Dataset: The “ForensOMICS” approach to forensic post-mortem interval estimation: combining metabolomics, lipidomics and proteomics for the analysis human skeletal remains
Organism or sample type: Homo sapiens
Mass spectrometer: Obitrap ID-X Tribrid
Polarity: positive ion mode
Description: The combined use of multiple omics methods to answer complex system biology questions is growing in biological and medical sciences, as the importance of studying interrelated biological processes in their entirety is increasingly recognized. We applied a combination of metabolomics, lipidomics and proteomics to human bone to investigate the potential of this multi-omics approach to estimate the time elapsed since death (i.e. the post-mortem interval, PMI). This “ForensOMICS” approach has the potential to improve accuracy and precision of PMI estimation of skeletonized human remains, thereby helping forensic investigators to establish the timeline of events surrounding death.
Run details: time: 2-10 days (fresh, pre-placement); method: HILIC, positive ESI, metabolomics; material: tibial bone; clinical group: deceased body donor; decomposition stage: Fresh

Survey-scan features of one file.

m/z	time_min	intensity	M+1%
428.2131	6.73	1.5e5	-
571.2470	6.74	9.5e4	-
344.1445	6.74	9.4e4	-
343.1605	6.74	9.1e4	-
420.1850	6.74	6.7e4	-
179.1173	6.75	8.3e4	-
144.1014	6.76	8.6e4	-
126.0657	6.77	1.2e5	-
398.2028	6.77	1.0e5	-
114.0657	6.78	2.3e5	-
563.7353	6.78	9.7e4	-
201.1591	6.78	7.9e4	-
265.1538	6.78	7.7e4	-
443.2604	6.78	6.1e4	-
666.9208	6.78	6.0e4	-
268.1283	6.78	5.9e4	-
172.1187	6.79	2.0e5	-
173.4620	6.79	1.3e5	-
151.0860	6.80	1.3e5	-
539.2883	6.80	7.5e4	-
475.2175	6.81	1.1e5	-
985.4478	6.81	1.0e5	55
546.1394	6.82	7.0e4	-
154.0717	6.82	6.0e4	-
492.8151	6.83	3.8e5	-
538.2854	6.83	2.9e5	-
469.7990	6.83	2.0e5	-
251.1492	6.83	1.5e5	-
269.1122	6.83	1.3e5	-
451.7888	6.83	1.2e5	-
592.1443	6.83	7.5e4	-
154.1081	6.84	1.9e5	-
272.1231	6.84	9.5e4	-
537.1913	6.84	7.9e4	-
214.1542	6.85	1.8e5	-
258.1914	6.86	6.5e4	-
127.0721	6.88	3.4e5	-
412.2183	6.88	1.0e5	-
155.0809	6.88	8.1e4	-
145.0966	6.88	3.4e5	-
570.7107	6.88	2.0e5	-
469.2393	6.88	6.3e4	-
157.1078	6.89	1.3e5	-
254.1853	6.89	9.5e4	-
132.1013	6.89	5.9e4	-
208.0934	6.92	9.9e4	-
652.4093	6.95	2.1e5	-
288.1656	6.95	1.7e5	-
594.4433	6.95	1.6e5	-
372.2587	6.95	1.0e5	-
399.1981	6.95	9.9e4	-
226.1178	6.95	9.5e4	-
328.2319	6.95	9.3e4	-
673.4947	6.95	7.9e4	65
444.2557	6.95	7.3e4	-
534.3859	6.95	7.2e4	-
695.5076	6.95	7.2e4	-
524.7071	6.95	7.0e4	-
902.6253	6.95	6.8e4	-
815.0751	6.95	6.8e4	-
504.3366	6.95	6.3e4	-
848.5150	6.95	6.3e4	-
382.1715	6.95	6.3e4	-
739.5343	6.95	6.2e4	-
173.1278	6.96	1.2e5	-
793.0619	6.97	5.9e4	-
132.1125	6.98	2.0e5	-
262.1638	6.98	8.0e4	-
207.1119	6.99	6.7e4	-
177.0651	7.00	1.0e5	-
197.1389	7.01	3.4e5	8
495.8125	7.01	2.9e5	25
454.2286	7.02	6.9e4	-
146.1169	7.03	2.1e5	-
178.1429	7.03	1.4e5	-
239.1856	7.03	1.3e5	-
525.2651	7.03	1.1e5	-
329.1806	7.03	8.6e4	-
268.2008	7.03	6.6e4	-
495.2546	7.03	5.9e4	-
512.8206	7.04	2.3e5	-
312.1542	7.04	1.7e5	-
144.0761	7.04	1.6e5	-
352.1470	7.04	9.2e4	-
106.0493	7.04	8.9e4	-
843.5807	7.04	7.6e4	-
375.2232	7.04	6.1e4	-
126.0544	7.05	3.1e5	9
470.8103	7.05	2.6e5	-
173.4603	7.05	1.6e5	-
399.1866	7.05	6.6e4	-
275.1704	7.08	1.1e5	-
585.3590	7.09	6.4e4	-
244.2010	7.10	3.6e5	16
138.0544	7.11	1.9e5	-
127.0861	7.11	1.1e5	-
295.1643	7.11	6.9e4	-
258.1439	7.11	6.8e4	-
217.1538	7.12	1.6e5	-
226.1542	7.12	1.1e5	-
